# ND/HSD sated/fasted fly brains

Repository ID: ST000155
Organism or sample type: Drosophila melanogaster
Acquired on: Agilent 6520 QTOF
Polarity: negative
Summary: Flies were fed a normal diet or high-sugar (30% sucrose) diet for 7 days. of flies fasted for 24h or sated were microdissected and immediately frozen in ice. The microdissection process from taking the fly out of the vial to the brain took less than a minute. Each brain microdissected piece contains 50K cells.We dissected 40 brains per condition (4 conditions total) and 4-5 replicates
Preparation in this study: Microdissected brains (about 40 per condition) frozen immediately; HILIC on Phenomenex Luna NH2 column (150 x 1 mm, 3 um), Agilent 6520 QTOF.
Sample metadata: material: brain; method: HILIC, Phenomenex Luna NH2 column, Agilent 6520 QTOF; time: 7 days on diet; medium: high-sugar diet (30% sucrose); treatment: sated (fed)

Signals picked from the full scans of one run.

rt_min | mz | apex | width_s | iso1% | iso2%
11.93 | 619.491 | 2.6e3 | 14 | - | -
11.93 | 1032.112 | 2.6e3 | 17 | - | -
11.93 | 647.465 | 2.6e3 | 14 | - | -
11.93 | 969.174 | 2.4e3 | 17 | - | -
11.93 | 998.148 | 2.1e3 | 17 | - | -
11.93 | 822.313 | 2.0e3 | 17 | - | -
11.93 | 851.283 | 2.0e3 | 14 | - | -
11.93 | 1001.143 | 1.9e3 | 17 | - | -
11.93 | 806.898 | 1.8e3 | 14 | - | -
11.93 | 1034.107 | 1.7e3 | 17 | - | -
11.93 | 591.515 | 1.6e3 | 10 | - | -
11.93 | 675.443 | 1.6e3 | 14 | - | -
11.93 | 705.916 | 1.5e3 | 10 | - | -
11.93 | 707.412 | 1.4e3 | 14 | - | -
11.93 | 762.369 | 9.9e2 | 14 | - | -
11.93 | 157.135 | 9.0e2 | 10 | - | -
11.93 | 212.025 | 8.9e2 | 10 | - | -
11.93 | 1004.135 | 8.9e2 | 13 | 70 | -
11.93 | 860.270 | 8.7e2 | 17 | - | -
11.95 | 795.337 | 3.1e3 | 14 | - | -
11.95 | 882.255 | 2.9e3 | 17 | - | -
11.95 | 982.869 | 2.5e3 | 17 | - | -
11.95 | 971.171 | 2.5e3 | 17 | - | -
11.95 | 732.388 | 1.9e3 | 6 | - | -
11.95 | 997.148 | 1.6e3 | 17 | - | -
11.95 | 995.881 | 1.5e3 | 17 | - | -
11.95 | 967.182 | 1.4e3 | 17 | - | -
11.95 | 879.915 | 1.3e3 | 14 | 155 | -
11.95 | 626.483 | 1.2e3 | 14 | - | -
11.95 | 1068.079 | 9.8e2 | 17 | - | -
11.95 | 799.328 | 9.5e2 | 8 | - | -
11.95 | 1048.088 | 8.9e2 | 7 | - | -
11.98 | 154.892 | 3.0e3 | 14 | - | -
11.98 | 914.221 | 2.7e3 | 17 | 43 | -
11.98 | 735.388 | 2.6e3 | 14 | - | -
11.98 | 740.379 | 2.4e3 | 14 | - | -
11.98 | 789.375 | 2.3e3 | 14 | - | -
11.98 | 797.333 | 2.0e3 | 9 | - | -
11.98 | 614.501 | 1.9e3 | 14 | - | -
11.98 | 1147.008 | 1.8e3 | 17 | - | -
11.98 | 763.363 | 1.7e3 | 10 | - | -
11.98 | 909.226 | 1.5e3 | 6 | - | -
11.98 | 589.520 | 1.5e3 | 14 | - | -
11.98 | 646.473 | 1.4e3 | 10 | - | -
11.98 | 672.451 | 1.0e3 | 9 | - | -
11.98 | 568.530 | 9.4e2 | 11 | - | -
11.98 | 1082.074 | 8.6e2 | 17 | - | -
11.98 | 945.193 | 8.5e2 | 9 | 87 | -
12.00 | 1026.256 | 3.2e3 | 25 | - | -
12.00 | 1001.272 | 1.9e3 | 17 | - | -
12.00 | 1058.232 | 1.9e3 | 23 | - | -
12.00 | 940.319 | 1.8e3 | 22 | - | -
12.00 | 916.335 | 1.7e3 | 25 | - | -
12.00 | 1084.216 | 1.6e3 | 25 | - | -
12.00 | 1056.235 | 1.6e3 | 25 | - | -
12.00 | 967.306 | 1.4e3 | 24 | - | -
12.00 | 1118.188 | 1.3e3 | 16 | - | -
12.00 | 973.294 | 1.3e3 | 25 | - | -
12.00 | 996.280 | 1.0e3 | 23 | - | -
12.00 | 1112.191 | 8.6e2 | 12 | - | -
12.00 | 1033.246 | 8.5e2 | 12 | - | -
12.00 | 1126.177 | 8.3e2 | 23 | - | -
12.00 | 968.819 | 8.1e2 | 23 | - | -
12.01 | 648.466 | 2.8e3 | 10 | - | -
12.01 | 508.584 | 2.4e3 | 14 | - | -
12.01 | 881.254 | 2.4e3 | 17 | - | -
12.01 | 767.357 | 2.4e3 | 17 | - | -
12.01 | 974.165 | 2.1e3 | 17 | - | -
12.01 | 617.493 | 1.5e3 | 11 | - | -
12.01 | 578.509 | 1.5e3 | 10 | - | -
12.01 | 808.307 | 1.4e3 | 14 | - | -
12.01 | 814.293 | 1.2e3 | 7 | - | -
12.01 | 806.311 | 1.1e3 | 10 | - | -
12.01 | 172.967 | 9.0e2 | 11 | - | -
12.01 | 458.620 | 7.9e2 | 7 | - | -
12.03 | 913.224 | 2.3e3 | 17 | - | -
12.03 | 858.271 | 1.5e3 | 13 | - | -
12.03 | 260.919 | 1.0e3 | 22 | - | -
12.05 | 1088.209 | 2.6e3 | 24 | - | -
12.05 | 883.361 | 2.5e3 | 25 | - | -
12.05 | 974.291 | 2.2e3 | 25 | - | -
12.05 | 969.300 | 2.2e3 | 24 | - | -
12.05 | 971.297 | 2.2e3 | 24 | - | -
12.05 | 1148.163 | 2.0e3 | 21 | 53 | -
12.05 | 998.276 | 2.0e3 | 24 | 94 | -
12.05 | 1034.241 | 1.8e3 | 25 | 39 | -
12.05 | 1145.167 | 1.6e3 | 25 | - | -
12.05 | 942.314 | 1.6e3 | 15 | - | -
12.05 | 1090.205 | 1.5e3 | 24 | 61 | -
12.05 | 1003.269 | 1.0e3 | 24 | 79 | -
12.05 | 1142.172 | 1.0e3 | 25 | 97 | -
12.06 | 966.304 | 2.2e3 | 25 | - | -
12.06 | 996.011 | 1.8e3 | 25 | - | -
12.06 | 255.231 | 1.0e3 | 16 | - | -
12.06 | 1113.197 | 8.7e2 | 22 | - | -
12.06 | 1174.150 | 8.4e2 | 15 | - | -
12.06 | 1123.179 | 8.0e2 | 8 | - | -
12.10 | 674.509 | 3.2e3 | 19 | - | -
12.10 | 677.507 | 2.8e3 | 19 | - | -
12.10 | 793.436 | 2.7e3 | 9 | - | -
12.10 | 650.524 | 2.6e3 | 16 | - | -
12.10 | 766.443 | 2.5e3 | 16 | 75 | 63
12.10 | 825.400 | 2.2e3 | 19 | - | -
12.10 | 1027.257 | 1.8e3 | 24 | - | -
12.10 | 884.357 | 1.8e3 | 18 | - | -
12.10 | 880.364 | 1.7e3 | 23 | - | -
12.10 | 590.567 | 1.6e3 | 11 | - | -
12.10 | 1115.188 | 1.3e3 | 19 | 111 | -
12.10 | 1147.164 | 1.3e3 | 18 | - | -
12.10 | 591.568 | 1.2e3 | 16 | - | -
12.10 | 785.476 | 9.7e2 | 19 | - | -
12.10 | 1061.231 | 9.6e2 | 23 | - | -
12.10 | 967.821 | 8.8e2 | 23 | - | -
12.10 | 248.973 | 8.6e2 | 9 | - | -
12.10 | 1054.233 | 8.1e2 | 18 | - | -
12.10 | 890.350 | 7.9e2 | 22 | 88 | -
12.10 | 1068.216 | 7.8e2 | 25 | - | -
12.11 | 882.359 | 2.1e3 | 19 | - | -
12.11 | 292.845 | 1.8e3 | 12 | - | -
12.11 | 908.344 | 1.7e3 | 17 | - | -
12.11 | 617.552 | 1.3e3 | 16 | - | -
12.11 | 706.483 | 1.2e3 | 16 | - | -
12.11 | 857.375 | 9.9e2 | 18 | - | -
12.11 | 374.846 | 9.8e2 | 8 | - | -
12.11 | 672.514 | 8.1e2 | 16 | - | -
12.11 | 318.886 | 8.0e2 | 10 | - | -
12.11 | 655.516 | 7.8e2 | 16 | - | -
12.11 | 1153.158 | 7.6e2 | 18 | 80 | -
12.13 | 624.540 | 3.0e3 | 16 | - | -
12.13 | 787.470 | 1.6e3 | 19 | - | -
12.13 | 257.925 | 1.3e3 | 31 | - | -
12.13 | 1089.208 | 1.3e3 | 18 | - | -
12.13 | 208.931 | 1.1e3 | 6 | - | -
12.13 | 887.353 | 1.0e3 | 22 | - | -
12.13 | 723.479 | 9.4e2 | 13 | 82 | -
12.13 | 829.391 | 7.8e2 | 14 | - | -
12.15 | 651.524 | 1.4e3 | 16 | - | -
12.15 | 1093.195 | 7.9e2 | 14 | - | -
12.15 | 859.372 | 7.8e2 | 17 | - | -
12.16 | 648.527 | 2.7e3 | 16 | - | -
12.16 | 707.484 | 1.5e3 | 16 | 70 | 65
12.16 | 214.834 | 8.9e2 | 10 | - | -
12.16 | 733.467 | 8.8e2 | 14 | - | -
12.16 | 979.283 | 7.7e2 | 23 | - | -
12.16 | 832.389 | 7.7e2 | 14 | - | -
12.18 | 808.398 | 1.7e3 | 16 | - | -
12.18 | 157.124 | 1.0e3 | 9 | - | -
12.18 | 918.325 | 8.6e2 | 12 | - | -
12.18 | 705.484 | 8.3e2 | 16 | - | -
12.18 | 964.311 | 8.0e2 | 18 | - | -
12.20 | 976.286 | 1.4e3 | 24 | - | -
12.20 | 862.368 | 9.9e2 | 13 | - | -
12.20 | 255.235 | 9.3e2 | 6 | - | -
12.20 | 788.433 | 9.3e2 | 10 | - | -
12.20 | 1119.186 | 8.6e2 | 11 | - | -
12.20 | 920.326 | 8.5e2 | 18 | - | -
12.20 | 1030.021 | 8.3e2 | 11 | - | -
12.20 | 280.980 | 8.0e2 | 6 | - | -
12.20 | 984.003 | 8.0e2 | 7 | - | -
12.21 | 679.503 | 2.2e3 | 19 | - | -
12.21 | 732.468 | 1.8e3 | 16 | - | -
12.21 | 232.923 | 1.5e3 | 8 | - | -
12.21 | 681.502 | 1.3e3 | 16 | - | -
12.21 | 634.520 | 1.1e3 | 12 | - | -
12.21 | 975.290 | 9.5e2 | 23 | - | -
12.21 | 744.449 | 8.3e2 | 16 | - | -
12.23 | 791.457 | 2.1e3 | 19 | - | -
12.23 | 332.750 | 1.6e3 | 16 | - | -
12.23 | 590.574 | 1.5e3 | 7 | - | -
12.23 | 646.530 | 1.4e3 | 16 | - | -
12.23 | 247.040 | 1.3e3 | 27 | - | -
12.23 | 175.041 | 9.9e2 | 10 | - | -
12.23 | 799.423 | 8.1e2 | 8 | - | -
12.25 | 793.441 | 2.3e3 | 9 | - | -
12.25 | 853.380 | 2.3e3 | 16 | - | -
12.25 | 450.665 | 1.6e3 | 16 | - | -
12.25 | 390.708 | 1.6e3 | 16 | - | -
12.25 | 763.447 | 1.3e3 | 19 | - | -
12.25 | 886.351 | 1.2e3 | 17 | - | -
12.25 | 522.600 | 8.4e2 | 14 | - | -
12.25 | 652.521 | 8.2e2 | 16 | 67 | -
12.26 | 576.564 | 2.5e3 | 19 | - | -
12.26 | 274.790 | 2.1e3 | 31 | - | -
12.26 | 739.459 | 1.2e3 | 19 | - | -
12.26 | 915.334 | 1.0e3 | 18 | - | -
12.26 | 214.838 | 9.9e2 | 6 | - | -
12.26 | 1094.199 | 9.7e2 | 24 | 56 | -
12.28 | 154.061 | 2.9e3 | 20 | - | -
12.28 | 96.922 | 2.8e3 | 20 | - | -
12.28 | 198.956 | 2.3e3 | 11 | - | -
12.28 | 810.396 | 2.0e3 | 19 | - | -
12.28 | 802.411 | 1.9e3 | 16 | - | -
12.28 | 1152.149 | 9.2e2 | 18 | - | -
12.28 | 769.444 | 7.9e2 | 14 | - | -
12.28 | 805.423 | 7.6e2 | 16 | - | -
12.28 | 207.068 | 7.5e2 | 16 | - | -
12.30 | 508.622 | 2.3e3 | 16 | - | -
12.30 | 614.554 | 1.8e3 | 16 | - | -
12.30 | 574.567 | 1.8e3 | 16 | - | -
12.30 | 589.569 | 1.7e3 | 16 | - | -
12.30 | 684.496 | 1.6e3 | 9 | - | -
12.30 | 516.607 | 1.6e3 | 16 | - | -
12.30 | 312.906 | 1.5e3 | 16 | - | -
12.30 | 520.601 | 1.4e3 | 19 | - | -
12.30 | 626.537 | 1.4e3 | 16 | - | -
12.30 | 580.558 | 1.2e3 | 16 | - | -
12.30 | 675.513 | 1.2e3 | 17 | - | -
12.30 | 1036.242 | 1.1e3 | 21 | - | -
12.30 | 132.919 | 1.0e3 | 20 | - | -
12.30 | 978.283 | 9.7e2 | 17 | - | -
12.30 | 762.446 | 8.8e2 | 13 | - | -
12.30 | 848.389 | 8.4e2 | 17 | - | -
12.30 | 284.773 | 8.3e2 | 18 | - | -
12.30 | 861.366 | 7.9e2 | 13 | - | -
12.31 | 885.363 | 1.3e3 | 10 | - | -
12.31 | 1150.155 | 9.2e2 | 24 | - | -
12.31 | 1040.224 | 7.9e2 | 14 | - | -
12.33 | 330.918 | 3.0e3 | 17 | - | -
12.33 | 1144.162 | 1.5e3 | 4 | - | -
12.33 | 259.921 | 1.3e3 | 32 | - | -
12.33 | 332.914 | 1.1e3 | 19 | - | -
12.33 | 942.317 | 1.1e3 | 11 | - | -
12.33 | 276.931 | 9.0e2 | 17 | - | -
12.33 | 388.823 | 8.6e2 | 9 | - | -
12.33 | 1008.265 | 7.6e2 | 18 | - | -
12.35 | 828.398 | 8.5e2 | 10 | - | -
12.36 | 292.890 | 1.9e3 | 11 | - | -
12.38 | 250.832 | 3.3e3 | 10 | - | -
12.38 | 248.836 | 2.5e3 | 11 | - | -
12.38 | 424.711 | 1.6e3 | 9 | - | -
12.38 | 290.845 | 1.4e3 | 11 | - | -
12.38 | 248.973 | 9.0e2 | 8 | - | -
12.40 | 258.846 | 3.4e3 | 19 | - | -
12.40 | 316.887 | 2.7e3 | 15 | - | -
12.40 | 548.642 | 2.5e3 | 7 | - | -
12.40 | 256.931 | 2.4e3 | 16 | - | -
12.40 | 396.892 | 2.3e3 | 10 | - | -
12.40 | 492.680 | 2.3e3 | 7 | - | -
12.40 | 398.890 | 1.7e3 | 14 | - | -
12.40 | 282.974 | 1.7e3 | 5 | - | -
12.40 | 318.803 | 1.7e3 | 7 | - | -
12.40 | 374.763 | 1.5e3 | 7 | - | -
12.40 | 374.841 | 1.3e3 | 8 | - | -
12.40 | 274.878 | 1.2e3 | 19 | - | -
12.40 | 536.768 | 1.2e3 | 8 | - | -
12.40 | 456.848 | 1.2e3 | 7 | - | -
12.40 | 414.759 | 1.2e3 | 13 | - | -
12.40 | 283.262 | 1.1e3 | 8 | - | -
12.41 | 340.931 | 3.1e3 | 21 | - | -
12.41 | 296.925 | 2.4e3 | 26 | - | -
12.41 | 504.855 | 2.1e3 | 12 | - | -
12.41 | 127.000 | 1.9e3 | 24 | - | -
12.41 | 422.851 | 1.5e3 | 17 | - | -
12.41 | 478.896 | 1.4e3 | 11 | - | -
12.41 | 200.971 | 1.3e3 | 12 | - | -
12.41 | 520.805 | 1.0e3 | 8 | - | -
12.41 | 356.879 | 8.6e2 | 11 | - | -
12.45 | 420.936 | 3.4e3 | 20 | - | -
12.45 | 298.921 | 2.0e3 | 23 | - | -
12.45 | 528.899 | 2.0e3 | 24 | - | -
12.45 | 584.937 | 1.9e3 | 22 | - | -
12.45 | 200.888 | 1.7e3 | 25 | - | -
12.45 | 560.897 | 1.5e3 | 11 | - | -
12.45 | 462.928 | 1.5e3 | 10 | - | -
12.45 | 644.898 | 1.1e3 | 11 | - | -
12.45 | 668.936 | 1.0e3 | 14 | - | -
12.45 | 526.818 | 1.0e3 | 9 | - | -
12.45 | 208.933 | 8.9e2 | 17 | - | -
12.46 | 316.933 | 1.4e3 | 13 | - | -
12.48 | 444.899 | 3.3e3 | 24 | - | -
12.48 | 364.893 | 3.0e3 | 24 | - | -
12.48 | 364.976 | 2.9e3 | 27 | - | -
12.48 | 306.934 | 2.0e3 | 7 | - | -
12.48 | 446.897 | 2.0e3 | 10 | - | -
12.48 | 502.855 | 1.9e3 | 18 | - | -
12.48 | 420.855 | 1.7e3 | 21 | - | -
12.48 | 666.944 | 1.2e3 | 11 | - | -
12.48 | 642.890 | 7.8e2 | 17 | - | -
12.48 | 298.841 | 7.7e2 | 11 | - | -
12.48 | 386.857 | 7.7e2 | 12 | - | -
12.48 | 342.846 | 7.6e2 | 9 | - | -
12.50 | 1000.919 | 1.5e3 | 11 | - | -
12.50 | 666.842 | 1.3e3 | 7 | - | -
12.50 | 1002.919 | 1.2e3 | 34 | - | -
12.50 | 1030.012 | 1.1e3 | 47 | - | -
12.50 | 691.973 | 1.0e3 | 11 | - | -
12.50 | 420.774 | 1.0e3 | 19 | - | -
12.50 | 183.005 | 9.7e2 | 10 | - | -
12.50 | 482.723 | 9.1e2 | 9 | - | -
12.50 | 575.992 | 8.5e2 | 9 | - | -
12.53 | 378.929 | 2.4e3 | 20 | - | -
12.53 | 446.977 | 2.1e3 | 13 | - | -
12.53 | 460.931 | 1.8e3 | 24 | - | -
12.53 | 404.970 | 1.8e3 | 24 | - | -
12.53 | 566.892 | 1.7e3 | 10 | - | -
12.53 | 584.857 | 1.7e3 | 17 | - | -
12.53 | 402.892 | 1.6e3 | 13 | - | -
12.53 | 586.850 | 1.5e3 | 7 | - | -
12.53 | 486.970 | 1.2e3 | 20 | - | -
12.55 | 526.900 | 3.2e3 | 23 | - | -
12.55 | 502.936 | 2.6e3 | 15 | - | -
12.55 | 608.900 | 2.4e3 | 16 | - | -
12.55 | 422.933 | 1.8e3 | 6 | - | -
12.55 | 486.889 | 1.6e3 | 23 | - | -
12.55 | 380.926 | 1.5e3 | 24 | - | -
12.55 | 396.889 | 1.1e3 | 9 | - | -
12.55 | 516.951 | 1.1e3 | 7 | - | -
12.56 | 280.894 | 3.0e3 | 24 | - | -
12.56 | 470.940 | 2.5e3 | 23 | - | -
12.56 | 484.895 | 2.4e3 | 12 | - | -
12.56 | 282.891 | 1.8e3 | 18 | - | -
12.56 | 656.908 | 1.4e3 | 7 | - | -
12.56 | 462.845 | 1.4e3 | 15 | - | -
12.56 | 504.989 | 1.4e3 | 6 | - | -
12.56 | 480.730 | 1.1e3 | 14 | - | -
12.56 | 283.262 | 9.2e2 | 16 | - | -
12.56 | 662.755 | 8.9e2 | 6 | - | -
12.56 | 176.925 | 8.1e2 | 22 | - | -
12.60 | 198.891 | 2.1e3 | 23 | - | -
12.60 | 552.941 | 1.7e3 | 20 | - | -
12.60 | 128.034 | 1.3e3 | 17 | - | -
12.60 | 171.137 | 8.8e2 | 18 | - | -
12.63 | 744.791 | 7.6e2 | 11 | - | -
12.65 | 198.971 | 3.0e3 | 24 | - | -
12.65 | 446.895 | 2.0e3 | 11 | - | -
12.65 | 238.965 | 1.6e3 | 23 | - | -
12.65 | 238.884 | 1.4e3 | 23 | - | -
12.65 | 255.231 | 1.4e3 | 29 | - | -
12.65 | 544.844 | 1.4e3 | 14 | - | -
12.65 | 692.889 | 1.4e3 | 20 | - | -
12.65 | 480.945 | 1.1e3 | 17 | - | -
12.65 | 552.030 | 9.3e2 | 20 | - | -
12.65 | 363.982 | 9.2e2 | 17 | - | -
12.65 | 422.772 | 8.1e2 | 9 | - | -
12.66 | 322.966 | 2.0e3 | 24 | - | -
12.66 | 224.933 | 1.6e3 | 20 | - | -
12.66 | 626.845 | 1.4e3 | 10 | - | -
12.66 | 668.827 | 1.2e3 | 10 | - | -
12.66 | 346.926 | 1.1e3 | 10 | - | -
12.66 | 604.853 | 9.7e2 | 8 | - | -
12.66 | 444.815 | 9.5e2 | 8 | - | -
12.66 | 644.829 | 8.3e2 | 13 | - | -
12.66 | 798.882 | 7.8e2 | 7 | - | -
12.68 | 344.934 | 3.2e3 | 17 | - | -
12.68 | 566.894 | 2.1e3 | 7 | - | -
12.68 | 528.974 | 1.4e3 | 16 | - | -
12.68 | 304.855 | 1.3e3 | 17 | - | -
12.68 | 286.907 | 1.2e3 | 15 | - | -
12.68 | 708.844 | 1.1e3 | 23 | - | -
12.68 | 684.812 | 9.4e2 | 8 | - | -
12.68 | 388.849 | 8.8e2 | 15 | - | -
12.68 | 362.814 | 8.2e2 | 8 | - | -
12.70 | 610.895 | 1.4e3 | 14 | - | -
12.70 | 634.937 | 1.3e3 | 16 | - | -
12.70 | 728.819 | 8.8e2 | 11 | - | -
12.71 | 426.937 | 3.4e3 | 17 | - | -
12.71 | 484.976 | 3.3e3 | 17 | - | -
12.71 | 175.042 | 3.3e3 | 24 | - | -
12.71 | 656.991 | 2.9e3 | 6 | 21 | -
12.71 | 152.937 | 2.4e3 | 24 | - | -
12.71 | 188.937 | 1.9e3 | 13 | - | -
12.71 | 248.975 | 1.5e3 | 13 | - | -
12.71 | 258.983 | 1.4e3 | 17 | - | -
12.71 | 276.943 | 1.4e3 | 8 | - | -
12.71 | 94.980 | 1.3e3 | 14 | - | -
12.71 | 462.926 | 1.3e3 | 11 | - | -
12.71 | 352.860 | 1.2e3 | 13 | - | -
12.71 | 428.020 | 1.1e3 | 17 | - | -
12.71 | 264.927 | 1.0e3 | 7 | - | -
12.71 | 666.841 | 9.4e2 | 7 | - | -
12.71 | 294.899 | 8.6e2 | 7 | - | -
12.73 | 154.944 | 3.1e3 | 24 | - | -
12.73 | 516.949 | 2.8e3 | 7 | - | -
12.73 | 340.985 | 2.4e3 | 15 | - | -
12.73 | 207.068 | 2.1e3 | 22 | - | -
12.73 | 262.931 | 2.1e3 | 14 | - | -
12.73 | 656.904 | 2.0e3 | 5 | - | -
12.73 | 504.970 | 1.8e3 | 10 | - | -
12.73 | 468.860 | 1.5e3 | 22 | - | -
12.73 | 510.933 | 1.4e3 | 15 | - | -
12.73 | 544.926 | 1.3e3 | 11 | - | -
12.73 | 598.850 | 1.1e3 | 6 | - | -
12.73 | 688.862 | 8.6e2 | 8 | - | -
12.73 | 458.907 | 8.0e2 | 7 | - | -
12.75 | 352.942 | 3.0e3 | 11 | - | -
12.75 | 246.896 | 1.8e3 | 15 | - | -
12.75 | 157.121 | 1.6e3 | 33 | - | -
12.76 | 614.975 | 2.9e3 | 4 | - | -
12.76 | 492.904 | 2.5e3 | 18 | - | -
12.76 | 410.900 | 2.2e3 | 17 | - | -
12.76 | 691.972 | 9.1e2 | 7 | - | -
12.81 | 222.979 | 3.3e3 | 8 | - | -
12.81 | 403.021 | 3.0e3 | 8 | - | -
12.81 | 344.982 | 2.9e3 | 8 | - | -
12.81 | 633.057 | 2.3e3 | 8 | - | -
12.81 | 527.014 | 2.2e3 | 8 | - | -
12.81 | 388.980 | 2.2e3 | 8 | - | -
12.81 | 246.941 | 1.6e3 | 8 | - | -
12.81 | 143.062 | 1.5e3 | 8 | - | -
12.81 | 505.028 | 1.5e3 | 8 | - | -
